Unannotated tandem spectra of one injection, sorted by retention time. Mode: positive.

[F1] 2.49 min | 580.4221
<pre>
184.072 ... 5
369.352 ... 100
520.274 ... 9
522.353 ... 14
580.421 ... 30
</pre>

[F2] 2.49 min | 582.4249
<pre>
184.074 ... 10
506.360 ... 7
524.371 ... 100
582.424 ... 11
</pre>

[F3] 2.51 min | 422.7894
<pre>
104.106 ... 9
184.072 ... 35
192.957 ... 10
240.101 ... 18
321.214 ... 78
323.230 ... 42
339.223 ... 32
341.234 ... 10
381.225 ... 10
422.792 ... 100
</pre>

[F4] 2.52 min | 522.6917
<pre>
104.108 ... 22
125.001 ... 7
184.074 ... 100
310.313 ... 7
328.320 ... 83
459.217 ... 11
491.792 ... 8
500.799 ... 6
504.338 ... 34
504.416 ... 8
</pre>

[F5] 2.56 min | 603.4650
<pre>
321.210 ... 100
339.222 ... 19
603.464 ... 74
</pre>

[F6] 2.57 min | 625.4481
<pre>
59.064 ... 1
104.108 ... 2
343.202 ... 11
459.223 ... 1
526.367 ... 1
563.315 ... 1
590.464 ... 1
623.318 ... 1
623.489 ... 1
625.445 ... 100
</pre>

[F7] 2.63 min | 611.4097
<pre>
279.232 ... 6
280.237 ... 5
327.228 ... 5
328.233 ... 8
524.366 ... 10
526.284 ... 8
558.461 ... 7
576.470 ... 21
594.479 ... 16
611.416 ... 100
</pre>

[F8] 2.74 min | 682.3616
<pre>
525.181 ... 3
581.243 ... 11
637.303 ... 22
682.362 ... 100
</pre>

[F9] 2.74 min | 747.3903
<pre>
111.091 ... 100
622.806 ... 5
637.288 ... 6
659.264 ... 11
659.291 ... 8
665.784 ... 8
703.271 ... 4
747.392 ... 100
</pre>

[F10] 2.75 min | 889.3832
<pre>
59.063 ... 7
195.037 ... 30
253.090 ... 100
695.362 ... 33
889.383 ... 26
</pre>

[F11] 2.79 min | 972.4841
<pre>
581.242 ... 17
637.304 ... 100
654.325 ... 21
972.482 ... 21
</pre>

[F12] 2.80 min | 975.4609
<pre>
581.240 ... 27
582.247 ... 14
637.307 ... 87
638.304 ... 32
654.317 ... 31
655.349 ... 7
659.293 ... 100
660.290 ... 34
975.464 ... 85
</pre>

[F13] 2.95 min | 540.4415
<pre>
89.059 ... 5
133.086 ... 11
177.110 ... 5
184.074 ... 6
327.202 ... 32
469.407 ... 9
487.415 ... 12
505.427 ... 29
523.429 ... 20
540.444 ... 100
</pre>

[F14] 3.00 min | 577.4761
<pre>
195.033 ... 4
279.234 ... 7
391.367 ... 13
405.373 ... 7
435.352 ... 3
541.462 ... 8
559.473 ... 59
568.848 ... 3
575.650 ... 4
577.484 ... 100
</pre>

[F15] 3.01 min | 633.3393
<pre>
59.063 ... 14
353.191 ... 5
355.227 ... 3
491.201 ... 4
492.379 ... 3
498.158 ... 3
542.122 ... 4
573.299 ... 5
615.427 ... 4
633.335 ... 100
</pre>

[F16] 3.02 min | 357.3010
<pre>
59.065 ... 6
81.073 ... 15
234.894 ... 9
236.983 ... 13
247.244 ... 13
265.247 ... 61
339.284 ... 34
340.367 ... 8
357.304 ... 100
</pre>

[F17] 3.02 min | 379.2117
<pre>
59.064 ... 15
98.971 ... 17
101.060 ... 17
149.023 ... 100
154.937 ... 16
196.943 ... 12
214.951 ... 78
214.961 ... 19
256.959 ... 20
379.206 ... 25
</pre>

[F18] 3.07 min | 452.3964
<pre>
89.063 ... 9
133.086 ... 20
195.119 ... 5
239.148 ... 97
417.358 ... 6
417.376 ... 9
435.342 ... 14
435.352 ... 7
435.368 ... 38
452.391 ... 100
</pre>

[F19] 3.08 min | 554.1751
<pre>
207.032 ... 8
223.063 ... 26
266.999 ... 16
281.053 ... 20
297.084 ... 5
355.070 ... 63
371.101 ... 100
537.150 ... 5
537.437 ... 5
554.177 ... 17
</pre>

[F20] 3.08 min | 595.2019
<pre>
59.062 ... 29
279.229 ... 10
541.452 ... 9
542.443 ... 17
542.462 ... 21
559.473 ... 34
560.479 ... 65
577.487 ... 19
578.484 ... 14
595.204 ... 100
</pre>

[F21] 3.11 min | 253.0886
<pre>
59.063 ... 35
116.969 ... 56
134.978 ... 5
195.036 ... 100
253.091 ... 9
</pre>

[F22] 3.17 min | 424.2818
<pre>
89.063 ... 13
133.090 ... 8
149.022 ... 24
237.147 ... 16
239.150 ... 55
323.219 ... 8
406.307 ... 6
407.326 ... 7
407.343 ... 16
424.281 ... 100
</pre>

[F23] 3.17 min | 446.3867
<pre>
59.062 ... 44
60.064 ... 13
89.057 ... 4
165.084 ... 5
349.283 ... 7
405.320 ... 4
411.345 ... 6
428.358 ... 19
429.291 ... 19
446.381 ... 100
</pre>

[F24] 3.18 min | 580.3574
<pre>
116.968 ... 7
195.036 ... 100
580.351 ... 24
</pre>

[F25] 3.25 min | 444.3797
<pre>
59.063 ... 35
100.114 ... 16
309.212 ... 12
310.214 ... 33
323.228 ... 26
324.229 ... 100
341.243 ... 11
342.246 ... 19
384.253 ... 27
444.379 ... 57
</pre>

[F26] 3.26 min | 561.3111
<pre>
217.018 ... 100
367.284 ... 10
561.314 ... 27
</pre>

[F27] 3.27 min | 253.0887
<pre>
59.063 ... 39
116.968 ... 58
195.036 ... 100
253.088 ... 10
</pre>

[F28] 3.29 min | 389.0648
<pre>
116.968 ... 26
195.037 ... 100
329.244 ... 12
371.055 ... 17
389.062 ... 9
</pre>

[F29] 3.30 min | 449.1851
<pre>
117.011 ... 10
147.020 ... 7
243.019 ... 29
315.226 ... 8
361.104 ... 7
367.281 ... 44
389.263 ... 18
407.265 ... 10
417.159 ... 8
449.187 ... 100
</pre>

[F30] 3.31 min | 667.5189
<pre>
309.210 ... 20
323.225 ... 46
327.220 ... 6
341.237 ... 12
382.259 ... 3
383.251 ... 9
607.496 ... 42
625.506 ... 3
667.518 ... 100
</pre>

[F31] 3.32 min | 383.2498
<pre>
323.225 ... 100
341.238 ... 22
383.255 ... 14
</pre>

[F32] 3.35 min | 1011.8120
<pre>
667.516 ... 100
669.509 ... 5
727.461 ... 4
727.522 ... 4
727.550 ... 12
951.653 ... 4
951.781 ... 13
1011.807 ... 57
</pre>

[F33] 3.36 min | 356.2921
<pre>
195.028 ... 3
249.179 ... 10
253.140 ... 4
296.246 ... 3
339.231 ... 5
339.253 ... 1
339.328 ... 26
356.296 ... 100
</pre>

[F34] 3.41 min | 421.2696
<pre>
95.090 ... 6
113.000 ... 32
123.122 ... 4
169.025 ... 100
256.999 ... 10
275.011 ... 4
338.959 ... 7
376.275 ... 7
</pre>

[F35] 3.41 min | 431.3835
<pre>
116.968 ... 28
134.978 ... 10
179.051 ... 4
195.037 ... 59
228.192 ... 16
237.084 ... 100
244.185 ... 8
312.299 ... 7
431.381 ... 53
</pre>

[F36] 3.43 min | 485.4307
<pre>
83.088 ... 17
100.113 ... 100
323.223 ... 26
324.230 ... 25
324.318 ... 20
384.253 ... 15
384.272 ... 15
384.296 ... 22
444.275 ... 17
485.431 ... 76
</pre>

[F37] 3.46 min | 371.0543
<pre>
59.063 ... 36
116.968 ... 36
195.035 ... 72
268.263 ... 9
268.954 ... 12
293.002 ... 10
295.007 ... 8
310.994 ... 18
329.004 ... 20
371.055 ... 100
</pre>

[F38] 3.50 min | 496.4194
<pre>
89.061 ... 7
104.107 ... 5
133.086 ... 14
177.115 ... 12
184.074 ... 36
283.174 ... 46
461.388 ... 7
478.334 ... 13
479.401 ... 11
496.421 ... 100
</pre>

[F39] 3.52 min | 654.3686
<pre>
353.187 ... 6
581.277 ... 14
637.338 ... 100
654.364 ... 14
</pre>

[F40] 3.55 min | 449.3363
<pre>
59.063 ... 89
116.969 ... 4
243.022 ... 4
449.337 ... 100
</pre>

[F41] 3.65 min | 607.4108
<pre>
165.091 ... 97
429.373 ... 37
607.412 ... 100
</pre>

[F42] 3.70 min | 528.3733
<pre>
165.089 ... 8
245.047 ... 25
431.390 ... 6
493.387 ... 5
511.342 ... 100
528.370 ... 20
</pre>

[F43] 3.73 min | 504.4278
<pre>
165.091 ... 6
195.036 ... 21
428.365 ... 100
446.376 ... 35
504.428 ... 29
</pre>

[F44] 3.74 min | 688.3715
<pre>
105.070 ... 13
185.099 ... 4
285.168 ... 11
303.186 ... 4
431.224 ... 32
511.252 ... 13
549.264 ... 19
551.283 ... 49
671.340 ... 77
688.370 ... 100
</pre>

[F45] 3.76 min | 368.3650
<pre>
59.063 ... 100
149.024 ... 9
195.036 ... 4
221.079 ... 6
333.204 ... 6
368.363 ... 33
</pre>

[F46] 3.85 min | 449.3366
<pre>
59.063 ... 100
449.339 ... 84
</pre>

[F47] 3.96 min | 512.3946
<pre>
327.204 ... 13
363.326 ... 11
379.358 ... 39
421.369 ... 71
431.350 ... 10
449.363 ... 34
467.374 ... 35
477.357 ... 24
495.368 ... 51
512.401 ... 100
</pre>

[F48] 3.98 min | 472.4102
<pre>
59.061 ... 63
413.246 ... 13
413.275 ... 9
472.416 ... 100
</pre>

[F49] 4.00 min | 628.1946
<pre>
223.063 ... 28
266.998 ... 15
281.051 ... 23
341.018 ... 20
355.071 ... 99
371.102 ... 100
429.088 ... 17
445.121 ... 25
593.158 ... 8
628.193 ... 62
</pre>

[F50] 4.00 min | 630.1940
<pre>
223.065 ... 19
355.069 ... 37
356.072 ... 28
357.067 ... 94
371.102 ... 49
372.105 ... 28
373.101 ... 89
431.083 ... 23
447.113 ... 24
630.188 ... 100
</pre>

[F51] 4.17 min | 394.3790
<pre>
59.063 ... 100
149.023 ... 33
150.027 ... 48
151.028 ... 60
195.122 ... 40
232.984 ... 23
293.001 ... 29
377.260 ... 45
377.325 ... 28
394.379 ... 51
</pre>

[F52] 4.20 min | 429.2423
<pre>
59.062 ... 4
163.112 ... 1
165.091 ... 8
195.040 ... 8
371.038 ... 4
371.064 ... 5
411.299 ... 2
411.357 ... 6
429.239 ... 100
</pre>

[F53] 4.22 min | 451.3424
<pre>
59.062 ... 59
60.066 ... 13
268.925 ... 4
281.244 ... 10
390.974 ... 15
434.216 ... 8
434.306 ... 5
434.346 ... 8
434.415 ... 28
451.343 ... 100
</pre>

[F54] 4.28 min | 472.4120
<pre>
59.062 ... 100
59.072 ... 13
352.256 ... 10
413.254 ... 50
413.280 ... 98
414.267 ... 20
414.294 ... 20
</pre>

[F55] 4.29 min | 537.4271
<pre>
59.063 ... 23
195.040 ... 4
281.052 ... 1
282.045 ... 1
375.259 ... 1
479.383 ... 4
504.105 ... 1
520.146 ... 2
520.373 ... 1
537.427 ... 100
</pre>

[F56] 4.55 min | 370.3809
<pre>
59.063 ... 100
325.329 ... 18
353.251 ... 4
353.340 ... 13
370.381 ... 57
</pre>

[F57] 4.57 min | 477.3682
<pre>
59.059 ... 22
59.067 ... 33
195.035 ... 57
360.315 ... 28
376.286 ... 100
436.294 ... 31
436.316 ... 78
459.295 ... 25
459.426 ... 19
460.278 ... 71
</pre>

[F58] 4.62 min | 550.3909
<pre>
137.099 ... 5
165.090 ... 100
205.118 ... 6
332.263 ... 5
350.254 ... 7
360.316 ... 6
429.373 ... 48
470.359 ... 4
</pre>

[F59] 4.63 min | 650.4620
<pre>
166.054 ... 3
184.062 ... 44
202.071 ... 9
220.082 ... 46
312.323 ... 3
313.144 ... 8
313.334 ... 4
338.334 ... 3
430.375 ... 2
650.467 ... 100
</pre>

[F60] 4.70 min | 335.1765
<pre>
215.145 ... 9
223.051 ... 8
243.177 ... 12
256.965 ... 7
271.207 ... 34
277.137 ... 10
279.119 ... 21
281.129 ... 6
283.145 ... 8
335.179 ... 100
</pre>

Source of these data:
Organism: Homo sapiens
Study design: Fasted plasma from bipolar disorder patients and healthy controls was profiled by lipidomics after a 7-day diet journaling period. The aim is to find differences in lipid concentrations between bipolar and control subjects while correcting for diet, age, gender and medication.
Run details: material: fasted plasma; clinical group: healthy control; method: positive mode QTOF
Dataset: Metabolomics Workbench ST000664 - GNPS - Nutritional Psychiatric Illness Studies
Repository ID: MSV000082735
